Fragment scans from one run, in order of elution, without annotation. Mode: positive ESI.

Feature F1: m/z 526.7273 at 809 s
peak_mz	I (%)
524.3526	7
479.7541	10
410.7295	8
363.0097	7
361.0089	7
358.8335	13
286.8179	8
227.1729	7
226.9483	16
208.9080	13
202.8985	7
192.9002	8
191.9050	7
190.9023	100
190.8752	11
184.8873	11
158.9690	7
146.0164	9

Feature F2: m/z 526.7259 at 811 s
peak_mz	I (%)
524.8268	9
524.1949	10
523.6091	9
468.9887	6
459.2650	8
456.7750	10
448.9801	9
390.8545	7
378.9144	9
208.8931	8
192.9033	8
191.9008	7
190.9010	100
188.9046	14
184.8893	12
162.9981	11
158.9640	20
90.9759	9

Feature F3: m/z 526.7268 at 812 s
peak_mz	I (%)
488.9715	12
458.8254	10
456.9632	9
438.8976	10
358.8236	10
345.7443	12
325.8722	10
286.8159	13
252.8874	20
241.9617	11
226.9486	41
208.9193	42
193.0036	15
190.9018	100
189.0477	12
162.9044	12
158.9676	29
115.0729	24

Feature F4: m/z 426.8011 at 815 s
peak_mz	I (%)
425.2958	35
425.2174	9
406.3448	14
396.9883	12
359.2383	11
336.9026	12
304.8224	10
286.9656	9
277.9024	10
258.8824	37
229.2004	17
226.9528	20
203.1355	10
190.8990	36
185.8904	12
162.9965	19
158.9653	15
90.9779	100

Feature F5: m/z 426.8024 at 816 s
peak_mz	I (%)
425.2832	25
422.2793	6
361.8266	9
296.0879	4
292.9815	8
258.8882	15
258.8514	6
235.0135	15
226.9478	13
201.0287	6
190.9057	27
185.8919	6
184.8896	10
175.2256	6
158.9606	13
157.0260	9
90.9753	100

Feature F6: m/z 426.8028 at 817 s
peak_mz	I (%)
425.2905	29
357.8672	9
354.9534	9
331.1634	10
324.2129	12
288.9359	11
258.8964	9
256.8951	9
253.1773	9
240.9985	9
221.0479	10
190.8985	29
190.0172	11
162.9948	9
114.0905	9
101.0714	10
98.9882	13
90.9766	100

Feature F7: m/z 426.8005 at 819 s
peak_mz	I (%)
425.2908	21
380.9171	6
359.1438	8
322.9210	8
298.9813	6
290.9553	5
289.1438	11
287.0436	7
285.8161	7
258.8896	8
230.9138	7
226.9627	12
208.9034	8
192.9106	7
163.0015	7
158.9848	8
91.9780	5
90.9766	100

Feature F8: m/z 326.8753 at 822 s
peak_mz	I (%)
286.9028	8
281.9016	17
279.9068	28
263.8997	13
261.8966	21
251.9116	10
243.8827	10
240.8729	14
238.8739	18
233.9012	9
230.8679	10
184.2108	8
180.9133	13
164.9283	8
158.9635	63
116.9691	8
104.0083	8
90.9754	100

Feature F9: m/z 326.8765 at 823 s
peak_mz	I (%)
325.1548	9
286.9116	13
285.9075	13
284.9072	22
284.8200	13
282.8146	10
279.9080	33
268.1257	11
263.8893	36
261.9034	58
253.9111	12
245.8813	10
243.8852	18
232.8736	15
192.8746	25
190.9030	16
158.9663	100
90.9767	100

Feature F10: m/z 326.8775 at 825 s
peak_mz	I (%)
325.2222	14
286.8983	11
281.9134	14
279.9090	18
263.8888	9
262.8965	15
261.8937	49
256.8851	10
251.9173	13
243.8764	14
233.9000	14
228.8984	8
227.1265	8
210.8851	12
190.8993	9
162.9032	11
158.9630	100
90.9776	77

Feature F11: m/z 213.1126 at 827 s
peak_mz	I (%)
213.1423	23
213.1130	100

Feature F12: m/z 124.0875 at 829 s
peak_mz	I (%)
124.1611	1
124.0871	100
124.0399	3
123.9640	5
123.0922	26
123.0518	1

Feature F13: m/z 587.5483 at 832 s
peak_mz	I (%)
587.5464	100
585.4628	3
499.7373	2
448.8211	3
351.8032	3
349.2775	2
336.2379	4
266.9850	3
250.8605	3
248.8574	6
246.8440	2
226.9525	3
202.8972	3
190.9501	2
190.8920	2
162.0499	3
158.9635	2
107.9679	4

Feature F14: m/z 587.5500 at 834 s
peak_mz	I (%)
587.5497	100
578.2260	3
545.2418	3
541.1243	3
519.2549	3
508.9367	3
420.7992	3
416.0744	3
391.9786	3
226.9505	3
218.9258	4
190.9061	5
179.0660	3
176.0506	4
157.1032	3
90.9694	4
87.9770	4
80.9516	5

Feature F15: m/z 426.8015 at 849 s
peak_mz	I (%)
425.2811	22
380.8157	4
356.1848	11
258.8923	31
256.8799	10
250.8781	9
242.8470	12
227.2472	6
226.9538	24
207.8777	8
190.9034	27
184.8857	9
163.0011	13
158.9613	7
120.9896	12
107.9703	9
90.9765	100

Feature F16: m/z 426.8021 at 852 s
peak_mz	I (%)
425.2831	47
424.3541	8
385.2340	8
379.1694	5
325.2630	5
323.9515	6
259.8960	10
258.8983	8
226.9627	12
220.9307	7
219.9245	8
190.9030	17
185.9954	9
158.9571	15
152.9611	11
117.9620	7
91.9786	7
90.9771	100

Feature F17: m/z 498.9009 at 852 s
peak_mz	I (%)
496.5392	20
457.3017	13
430.9215	20
362.9244	22
344.3398	10
228.9532	11
226.9515	100
226.8757	11
184.8912	10
167.0397	10
161.0214	12
160.0332	11
158.9666	65
130.9067	10
117.9658	14
107.9643	9
90.9759	28
90.8980	11

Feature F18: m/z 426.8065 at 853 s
peak_mz	I (%)
425.2941	11
380.8084	11
379.3354	8
310.8284	7
258.8915	14
234.1021	7
230.9840	13
226.9482	25
208.8939	8
192.9099	11
190.9044	25
189.0149	11
188.9077	9
184.8895	33
162.9985	10
158.9373	9
135.0042	17
90.9775	100

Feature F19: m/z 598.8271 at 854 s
peak_mz	I (%)
596.6520	15
596.5165	16
596.4221	16
559.4080	12
551.0437	13
492.5402	14
466.2121	12
430.9140	22
362.9299	37
294.9361	10
283.3069	15
265.2612	11
244.9692	11
226.9521	100
226.9153	15
162.9951	11
158.9577	12
90.9781	14

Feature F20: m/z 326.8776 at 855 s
peak_mz	I (%)
325.2196	10
316.2038	16
309.0901	8
291.0272	7
281.8981	7
279.9228	12
279.9072	8
266.0459	8
263.8921	9
261.8900	18
258.8833	12
234.8746	7
213.8733	8
194.8689	8
190.9050	29
176.9812	7
158.9639	83
90.9761	100

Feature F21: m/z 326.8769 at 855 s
peak_mz	I (%)
325.2043	10
325.1124	4
302.9192	5
284.8994	5
262.9013	11
261.9037	6
256.8896	5
237.9157	5
235.9021	6
215.8988	6
208.9202	10
191.9023	5
190.8980	8
162.0528	11
158.9644	100
137.0481	4
104.9451	5
90.9764	85

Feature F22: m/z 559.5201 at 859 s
peak_mz	I (%)
559.5170	100
552.7706	1
368.3370	2
364.8351	2
362.9288	2
354.8919	1
353.1890	1
352.9013	1
350.9999	1
344.7720	1
326.8879	1
325.2178	1
252.8394	2
226.9512	3
158.9643	4
138.1186	1
136.0469	2
90.9797	3

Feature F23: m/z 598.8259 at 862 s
peak_mz	I (%)
533.3639	12
434.9521	18
430.9637	15
430.9061	30
397.0849	19
362.9265	31
293.9942	16
281.0324	14
254.2898	17
232.9776	14
227.9426	14
226.9524	100
204.0400	15
198.9523	12
184.8904	18
162.9996	16
158.9618	54
90.9763	13

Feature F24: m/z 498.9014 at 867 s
peak_mz	I (%)
374.2101	6
369.8042	5
363.9236	6
362.9255	14
343.1742	5
320.8547	8
294.9416	12
262.9224	7
254.2918	9
252.8810	10
227.9627	8
226.9513	100
202.9084	8
188.9562	6
184.8883	10
162.9988	6
158.9620	32
90.9745	21

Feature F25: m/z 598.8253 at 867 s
peak_mz	I (%)
596.6321	48
475.0666	16
430.9113	46
412.2894	16
381.1837	12
363.9352	11
362.9249	40
326.8234	9
325.8964	10
294.9371	17
286.0826	15
230.9901	10
226.9538	100
186.8982	12
164.0022	14
162.9988	11
158.9647	60
125.0758	14

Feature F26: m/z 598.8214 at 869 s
peak_mz	I (%)
596.9169	15
595.5039	11
557.5109	11
483.9776	11
430.9157	14
404.9683	10
364.9240	11
362.9252	34
360.8189	10
360.2542	10
359.9735	15
294.9345	21
243.8603	14
226.9503	100
226.9012	15
162.9970	20
158.9644	36
90.9762	10

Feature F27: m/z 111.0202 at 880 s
peak_mz	I (%)
109.0196	25
107.0124	4
106.0157	53
102.9540	2
100.0134	19
98.0084	12
97.0098	100
93.9945	2
91.0098	2
89.0022	8
88.0044	46
83.9954	3
78.9984	7

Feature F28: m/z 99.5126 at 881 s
peak_mz	I (%)
98.0087	8
97.9902	2
97.1078	2
97.0101	100
92.9995	3
92.9477	4
90.9398	3
89.0060	4
88.0044	31
87.0043	3
83.9961	3
78.9991	18

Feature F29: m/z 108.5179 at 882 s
peak_mz	I (%)
107.0170	21
106.0105	16
105.0051	16
98.0123	100
97.0103	74
90.9970	21
89.0014	22
88.0231	17
87.0044	17

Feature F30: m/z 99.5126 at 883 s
peak_mz	I (%)
98.0090	12
97.0735	2
97.0601	1
97.0098	100
96.0103	20
92.9478	3
90.9449	1
89.0014	5
88.0046	42
87.0047	30
79.0187	2
78.0010	2

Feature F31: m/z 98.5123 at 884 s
peak_mz	I (%)
97.0099	30
96.0094	88
95.9101	1
95.0116	4
92.0029	2
90.9457	2
88.0041	4
87.0406	1
87.0043	100
86.9725	1
86.0070	15
82.9989	3
78.9933	1
77.9978	8

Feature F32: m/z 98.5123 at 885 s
peak_mz	I (%)
97.0095	7
96.0092	76
95.9886	2
95.0103	8
90.9485	2
90.0078	1
88.0040	2
87.0967	1
87.0045	100
86.0076	7
83.8896	1
77.9991	9

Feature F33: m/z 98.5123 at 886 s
peak_mz	I (%)
97.0080	3
96.0092	76
95.0113	7
90.9477	5
90.0087	2
88.0034	2
87.0043	100
86.0075	7
77.9979	11

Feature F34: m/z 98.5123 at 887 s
peak_mz	I (%)
97.0091	5
96.0098	77
95.0108	4
90.9480	3
90.0049	2
88.0047	3
87.0041	100
86.0057	5
82.9970	3
77.9993	11
77.0015	1

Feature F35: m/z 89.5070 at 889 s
peak_mz	I (%)
87.0043	100
86.0071	9
82.9962	1
77.9989	11
77.0003	1

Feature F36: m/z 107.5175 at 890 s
peak_mz	I (%)
99.0109	16
97.9545	21
96.0046	29
95.0107	16
88.9516	17
88.9384	13
86.0060	100

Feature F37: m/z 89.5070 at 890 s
peak_mz	I (%)
87.0042	100
86.0065	8
77.9992	7

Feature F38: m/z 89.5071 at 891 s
peak_mz	I (%)
87.0043	100
86.0063	7
77.9987	9

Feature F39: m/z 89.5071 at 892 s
peak_mz	I (%)
88.0060	1
87.0044	100
86.0057	10
77.9994	8

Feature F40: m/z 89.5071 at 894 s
peak_mz	I (%)
88.0067	2
87.0045	100
86.0077	6
82.9952	1
77.9991	7

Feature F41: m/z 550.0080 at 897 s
peak_mz	I (%)
540.0051	11
532.2074	7
528.4904	7
527.9883	9
527.5054	27
526.9925	100
526.5026	17
496.4759	7
453.0038	6
446.7772	8
432.8612	7
396.8226	6
247.9323	9
166.9464	7
134.9722	7
133.9712	19
115.9582	38
113.9627	6

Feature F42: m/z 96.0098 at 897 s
peak_mz	I (%)
96.0103	44
94.0129	7
90.9484	19
89.9388	4
87.0278	3
87.0041	100
86.9507	4
86.0062	21
81.9372	6
77.9999	12
76.0016	4

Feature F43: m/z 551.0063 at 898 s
peak_mz	I (%)
548.5086	11
548.0796	14
540.4941	11
539.9863	11
539.4963	26
538.9968	32
538.5009	86
536.9961	10
527.4835	21
526.9919	100
512.7772	11
482.7953	14
466.7686	10
433.9348	15
394.7796	11
385.4270	16
133.9675	16
115.9607	18

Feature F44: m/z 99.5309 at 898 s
peak_mz	I (%)
98.0084	3
97.9520	2
97.0101	23
96.0102	42
95.9522	1
95.0134	2
90.9469	14
89.9453	1
89.0021	3
88.0041	9
87.0047	100
86.0054	5
84.0566	1
79.9976	2
79.0198	1
78.9974	2
77.9988	14

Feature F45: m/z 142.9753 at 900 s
peak_mz	I (%)
140.9541	19
136.9543	15
131.9746	43
127.9434	10
126.9692	12
121.9691	31
119.9682	15
118.9408	33
116.9742	11
113.9636	61
100.9444	14
98.9698	18
97.9695	100
90.9500	19
89.9401	15
84.9599	25
76.9506	11
74.9613	11

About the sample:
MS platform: maXis
Study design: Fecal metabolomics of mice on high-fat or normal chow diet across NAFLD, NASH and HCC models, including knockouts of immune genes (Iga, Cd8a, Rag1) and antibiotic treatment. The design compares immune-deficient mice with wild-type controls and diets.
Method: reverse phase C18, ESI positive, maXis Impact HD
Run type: blank
Study: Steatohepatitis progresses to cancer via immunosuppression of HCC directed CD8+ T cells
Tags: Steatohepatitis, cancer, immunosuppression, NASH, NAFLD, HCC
